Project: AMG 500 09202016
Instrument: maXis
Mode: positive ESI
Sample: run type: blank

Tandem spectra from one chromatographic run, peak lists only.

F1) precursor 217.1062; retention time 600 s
80.9475   25,
111.0643   11,
134.0834   16,
136.1705   7,
146.0949   14,
153.0992   13,
160.0644   9,
160.1183   18,
174.1043   9,
175.0952   16,
198.1924   13,
217.1078   100

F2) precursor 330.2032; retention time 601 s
83.0579   37,
106.0922   20,
124.0877   100,
147.0757   22,
148.0879   32,
162.9071   29,
165.1102   63,
166.1079   15,
189.0931   18,
205.0765   21,
207.1230   73,
208.1254   44,
247.1186   19,
283.1500   24,
308.9026   13

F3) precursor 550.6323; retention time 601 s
80.9462   1,
87.0424   2,
107.9710   1,
111.0950   2,
147.1191   2,
158.9698   2,
168.0795   2,
169.0540   2,
192.1314   2,
198.2222   2,
212.9166   2,
242.2784   1,
267.1381   2,
296.3322   2,
298.3501   7,
299.3642   2,
310.9862   2,
321.2628   2,
323.2831   1,
326.3841   1,
440.1960   1,
451.9061   1,
467.9243   2,
493.2935   2,
516.2186   2,
548.4864   2,
548.6152   3,
550.6297   100

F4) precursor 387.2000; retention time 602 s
80.9472   20,
82.9467   5,
89.0606   6,
90.9765   13,
158.9622   4,
168.0738   7,
181.9483   8,
184.8876   5,
189.1248   4,
250.8856   6,
253.0345   4,
265.1139   8,
339.3183   7,
355.0701   9,
385.2583   24,
387.2000   100

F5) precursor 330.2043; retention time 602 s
83.0646   14,
87.0462   8,
90.9733   12,
121.0768   10,
124.0883   77,
125.0721   8,
148.0833   24,
160.8596   9,
164.1018   8,
165.1142   97,
166.0968   13,
167.1094   7,
189.1189   6,
190.0994   15,
207.1239   100,
208.1219   13,
218.8707   7,
227.1013   7,
230.1409   11,
231.1236   6,
262.0203   8,
275.8207   10,
283.1462   8,
284.8141   12,
287.0800   7,
289.1860   10,
308.9010   5,
330.2067   16

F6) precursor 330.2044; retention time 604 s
107.0665   6,
124.0868   84,
148.0858   26,
165.1152   76,
166.1214   10,
174.8782   6,
189.1161   8,
200.8863   11,
202.8951   6,
204.8866   9,
207.1237   100,
214.8742   9,
216.8808   6,
217.8898   8,
218.8725   11,
218.8920   8,
220.8829   8,
228.8791   9,
230.1395   17,
231.1282   9,
274.1489   6,
283.8937   9,
284.8814   20,
285.9069   7,
290.8873   8,
306.9069   9,
308.8982   25,
309.9038   9

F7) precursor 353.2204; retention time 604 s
108.0622   3,
124.0844   24,
125.0894   5,
131.0638   3,
148.0869   29,
167.0002   4,
172.0939   3,
179.1878   3,
179.9767   3,
180.9458   3,
183.1748   3,
204.8956   6,
210.8791   3,
212.8671   3,
216.1142   3,
230.1392   100,
231.1443   22,
235.9006   3,
243.9107   3,
244.9344   3,
270.8720   3,
283.9671   3,
284.8803   5,
286.8851   6,
288.8721   4,
300.9098   4,
309.9012   3,
324.9181   5

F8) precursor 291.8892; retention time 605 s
115.9640   35,
116.8782   21,
118.8735   11,
133.9744   18,
167.8859   9,
179.8793   13,
180.8742   10,
185.8819   9,
186.8800   13,
196.8905   18,
204.8837   12,
206.8770   16,
218.8936   10,
222.8802   13,
224.8805   9,
226.8749   11,
227.9583   10,
228.8805   36,
229.9562   15,
245.9657   14,
247.9669   22,
250.8733   11,
266.8726   12,
268.8630   16,
270.9781   9,
284.8838   19,
286.8821   100,
288.8796   16

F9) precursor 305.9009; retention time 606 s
113.8696   25,
115.8654   18,
141.9779   18,
155.9760   23,
167.8930   30,
168.8956   19,
169.8851   24,
183.1214   27,
190.8738   18,
195.8766   18,
199.8871   18,
204.8944   41,
208.8857   25,
218.8665   21,
222.8702   21,
226.8896   49,
230.8746   23,
230.8943   20,
238.8845   18,
258.8877   100,
260.8884   50,
263.8847   18,
273.8892   18,
278.8840   19,
282.8788   36,
283.8692   22,
284.8870   30,
301.8770   20

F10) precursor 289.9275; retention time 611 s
113.9652   11,
115.9595   39,
124.0875   17,
128.8985   8,
131.9745   17,
133.9700   100,
151.9835   27,
165.1084   12,
181.9349   8,
191.8783   13,
192.9188   12,
209.9422   8,
210.9168   8,
214.8938   7,
215.9007   7,
224.9273   8,
226.8931   22,
227.9569   28,
235.8717   8,
240.8527   8,
245.9681   43,
246.8614   10,
249.9398   10,
254.8852   15,
265.8660   8,
280.8755   9,
282.8843   12,
283.9085   9

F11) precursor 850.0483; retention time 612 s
182.9729   2,
185.9495   2,
212.9161   3,
215.9687   3,
235.9698   2,
243.9444   3,
245.9379   17,
246.9192   2,
247.9317   2,
248.9202   4,
257.9470   2,
261.0840   2,
317.9457   2,
319.9341   3,
341.9106   2,
359.9510   3,
368.9846   2,
543.9634   4,
546.1868   2,
583.9749   3,
655.9637   3,
675.9804   12,
695.9920   2,
714.8551   2,
808.0014   100,
809.0056   14,
809.9928   2,
850.0466   16

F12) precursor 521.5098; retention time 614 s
115.9617   26,
129.9425   12,
221.9128   12,
229.9304   12,
232.8164   16,
269.8296   13,
299.0655   15,
338.8532   12,
340.8162   12,
342.8915   15,
344.0132   13,
356.2083   12,
362.7634   12,
378.9287   12,
395.4693   17,
437.4967   12,
442.4922   25,
443.4228   22,
451.4825   57,
451.7337   14,
454.2474   15,
460.7325   12,
483.5143   12,
498.4890   32,
500.1306   12,
507.4981   100,
507.9883   22,
516.5018   16

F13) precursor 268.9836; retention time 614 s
113.9654   21,
130.9753   12,
133.9700   39,
134.9662   26,
148.9753   12,
151.9806   100,
152.9760   42,
156.9901   20,
159.0114   12,
164.9863   12,
167.0714   14,
169.9916   20,
177.9782   21,
184.9343   12,
195.1292   12,
203.9945   13,
215.1890   14,
217.0386   14,
219.0528   16,
224.0471   15,
245.0443   20,
245.9657   13,
246.9648   23,
247.9753   12,
251.8560   12,
263.0603   36,
264.9094   20,
264.9723   18

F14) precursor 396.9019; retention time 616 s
116.9860   5,
159.9738   9,
180.8908   9,
210.8809   6,
213.8858   6,
214.8911   7,
226.8914   11,
228.8930   31,
238.8771   18,
240.9305   7,
246.8631   8,
248.8967   10,
254.8928   13,
255.8874   7,
256.8824   54,
257.8854   5,
272.8972   5,
274.8954   8,
276.9062   6,
282.8794   6,
292.8104   6,
332.8616   11,
337.2124   6,
350.8685   100,
351.8773   15,
352.8715   8,
358.8351   7,
373.8842   9

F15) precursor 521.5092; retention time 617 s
172.0380   14,
174.9967   18,
178.0777   14,
182.9688   17,
219.8798   17,
220.9356   15,
247.9306   26,
248.9220   18,
304.9216   15,
333.1639   15,
335.1695   16,
354.8216   16,
370.3353   23,
395.9855   15,
427.8058   17,
438.7984   15,
451.4892   80,
451.9944   24,
460.9984   15,
463.7529   16,
482.1258   15,
498.4940   43,
500.4888   15,
500.7814   18,
507.5057   100,
513.0180   15,
516.4987   18,
519.7884   15

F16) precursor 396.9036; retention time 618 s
133.9729   5,
157.9987   4,
159.9686   5,
200.8935   4,
210.8816   8,
220.8667   5,
228.8904   13,
238.8752   8,
246.9014   6,
254.8834   4,
256.8880   22,
274.8896   5,
326.3097   4,
332.8733   10,
333.8879   4,
334.8708   5,
348.1888   6,
348.8722   5,
349.1824   5,
350.8274   4,
350.8674   100,
351.0174   4,
351.8759   10,
352.8750   10,
353.8405   5,
355.2127   5,
373.8895   8,
394.3448   4

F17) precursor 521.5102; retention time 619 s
77.0167   12,
84.9605   11,
167.0575   12,
248.9219   19,
253.8877   11,
272.7944   14,
274.9181   12,
354.7995   11,
395.4818   18,
400.8674   12,
429.4977   15,
433.9613   19,
437.2451   11,
442.4773   20,
450.9414   11,
451.4901   33,
451.9959   20,
453.8421   12,
473.2734   11,
483.1043   11,
493.1117   16,
498.5010   67,
501.1236   13,
503.7092   16,
504.7932   15,
507.4988   100,
508.1911   11,
509.9984   23

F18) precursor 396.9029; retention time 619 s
146.9911   5,
147.9723   5,
166.8894   16,
179.0606   5,
182.8904   5,
217.8995   6,
218.8719   5,
220.8701   10,
226.8990   8,
228.8884   16,
238.8717   14,
246.9127   5,
254.8838   18,
256.8831   52,
275.1087   6,
314.8411   8,
326.3728   5,
338.0210   5,
348.8804   7,
349.8658   9,
349.8954   5,
350.8716   100,
351.3383   7,
351.8718   15,
352.8690   7,
371.1514   5,
373.8927   8,
395.3159   7

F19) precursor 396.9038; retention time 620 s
174.9893   17,
190.8658   12,
192.9077   10,
201.8602   11,
204.8765   14,
208.8786   13,
210.8763   21,
214.8921   10,
215.9005   12,
224.8698   12,
226.0291   11,
228.8931   28,
232.8411   11,
238.8711   25,
254.8854   18,
256.8847   99,
267.8733   11,
274.9020   22,
323.1410   10,
330.1796   22,
346.8776   12,
348.8763   17,
349.1864   10,
349.8631   15,
350.8713   100,
351.8767   19,
352.8711   17,
373.8879   19

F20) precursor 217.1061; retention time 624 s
107.0838   6,
113.9623   13,
118.9983   6,
131.9734   15,
136.9477   9,
136.9879   6,
145.9642   11,
147.9646   6,
148.0396   10,
151.9373   12,
152.1181   6,
156.9788   3,
174.9595   5,
174.9950   5,
183.0164   8,
190.9680   4,
193.9709   5,
194.9858   5,
198.1848   6,
200.8703   5,
200.9884   5,
201.1116   5,
204.9742   9,
208.0227   6,
217.1045   100

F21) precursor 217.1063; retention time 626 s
97.0984   8,
109.0995   8,
114.9813   8,
121.1010   8,
123.0214   8,
131.9737   8,
149.9844   13,
155.0712   4,
166.0111   6,
176.9843   8,
188.9227   6,
194.9943   18,
198.9709   8,
211.8987   7,
217.1063   100

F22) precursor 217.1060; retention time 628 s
90.9457   11,
95.0454   4,
104.9593   7,
113.9654   37,
114.9845   6,
126.9677   11,
131.9497   11,
131.9708   20,
133.9779   9,
138.9871   11,
140.9892   10,
141.0886   7,
152.9386   12,
153.9645   10,
154.9927   11,
169.9377   10,
173.9701   12,
174.9668   8,
193.0476   6,
193.9873   7,
194.9991   19,
199.1014   10,
212.9820   12,
217.1058   100

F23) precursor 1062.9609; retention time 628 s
246.8217   12,
256.8994   12,
259.9320   11,
311.8674   13,
339.6571   12,
371.8536   14,
452.7301   13,
467.7120   12,
491.1570   11,
515.9613   11,
523.9763   11,
536.6624   12,
543.9611   12,
558.7072   11,
629.1023   18,
634.8797   13,
650.9109   11,
659.9798   19,
678.9896   17,
771.9164   12,
789.9822   56,
918.1106   11,
975.9598   21,
995.9623   100,
1039.9388   88,
1040.9459   46,
1052.9537   15,
1057.9580   12

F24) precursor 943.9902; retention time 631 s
141.0982   12,
169.0000   9,
206.0023   9,
237.9076   6,
306.7586   9,
364.8518   7,
365.8339   5,
383.8400   5,
439.2822   6,
508.7764   5,
564.9998   6,
588.1185   9,
598.5923   6,
605.5533   6,
624.6618   5,
666.6066   5,
677.6669   12,
688.6448   8,
711.6990   7,
772.9456   7,
815.6252   8,
853.5773   6,
884.5843   7,
890.3206   7,
922.0189   11,
922.9991   5,
940.5438   7,
943.9997   100

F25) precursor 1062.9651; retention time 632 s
141.1093   9,
146.0819   13,
228.9216   8,
238.9552   14,
276.8884   8,
318.9257   12,
319.9353   16,
322.9294   8,
502.6508   10,
565.9673   12,
611.6179   13,
655.9081   10,
663.0054   9,
677.9930   19,
727.6354   11,
771.9817   13,
789.9974   37,
837.7435   11,
872.0641   9,
993.9494   13,
995.9571   38,
1037.9401   12,
1039.9453   100,
1040.9458   44,
1048.0173   8,
1057.9515   18,
1058.9861   9,
1062.9564   13

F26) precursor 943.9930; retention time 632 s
384.1931   8,
419.7025   7,
458.7564   4,
474.7281   5,
510.7150   6,
532.6027   4,
543.9551   8,
544.0588   3,
575.7831   5,
612.6093   6,
619.6971   4,
702.0241   4,
759.3892   6,
762.5768   3,
769.9440   5,
799.1537   7,
808.5925   3,
820.5398   11,
874.7184   3,
876.6556   4,
886.7708   6,
922.0162   14,
943.9946   100

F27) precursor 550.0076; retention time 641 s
90.9444   12,
115.9600   100,
133.9709   90,
149.9800   15,
151.9791   22,
168.9379   13,
187.0028   13,
212.9198   10,
219.9964   13,
223.9725   10,
245.9387   19,
247.9322   26,
269.2355   11,
277.9717   10,
294.9515   12,
321.8744   11,
321.9286   11,
370.9785   10,
377.7798   10,
450.2846   10,
473.4997   13,
483.0018   11,
526.9938   60,
527.4921   27,
527.9890   13,
532.0226   10,
535.9889   10,
545.9517   10

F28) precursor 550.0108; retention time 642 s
90.9478   14,
113.9622   19,
115.9582   23,
117.9567   21,
132.9693   12,
133.9716   100,
134.9666   14,
136.8849   14,
150.0141   11,
202.8773   12,
247.9372   17,
279.8755   14,
319.9386   20,
328.6826   17,
363.9343   11,
365.0358   13,
384.4703   24,
384.9327   11,
397.8657   11,
431.4778   11,
463.7609   17,
465.0496   14,
483.4926   11,
522.5117   14,
526.9967   63,
527.4951   18,
527.9991   37,
528.9987   15

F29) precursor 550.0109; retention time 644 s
115.9603   50,
118.9597   19,
133.9697   100,
151.9781   26,
166.9510   14,
175.9895   16,
194.9520   19,
224.8507   17,
228.9119   14,
240.8988   18,
247.9349   52,
279.9456   15,
302.8705   14,
319.9482   16,
380.8572   14,
384.4604   15,
415.9171   14,
460.1002   22,
461.4190   20,
471.4885   15,
471.9761   20,
472.8088   16,
491.7776   15,
526.4830   18,
526.9909   38,
529.6901   17,
531.5047   29,
539.0042   15

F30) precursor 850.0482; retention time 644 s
125.9902   2,
175.9859   2,
210.9181   2,
212.9142   3,
228.9113   2,
236.9632   3,
244.9289   2,
245.9366   6,
246.9203   3,
248.9188   4,
266.9334   2,
299.9248   4,
317.9377   2,
319.9307   4,
324.9306   2,
431.9443   3,
460.9853   2,
543.9558   2,
563.9700   4,
583.9653   2,
655.9746   3,
675.9825   7,
676.9929   2,
677.9729   2,
693.9915   2,
807.9991   100,
809.0062   18,
850.0541   19
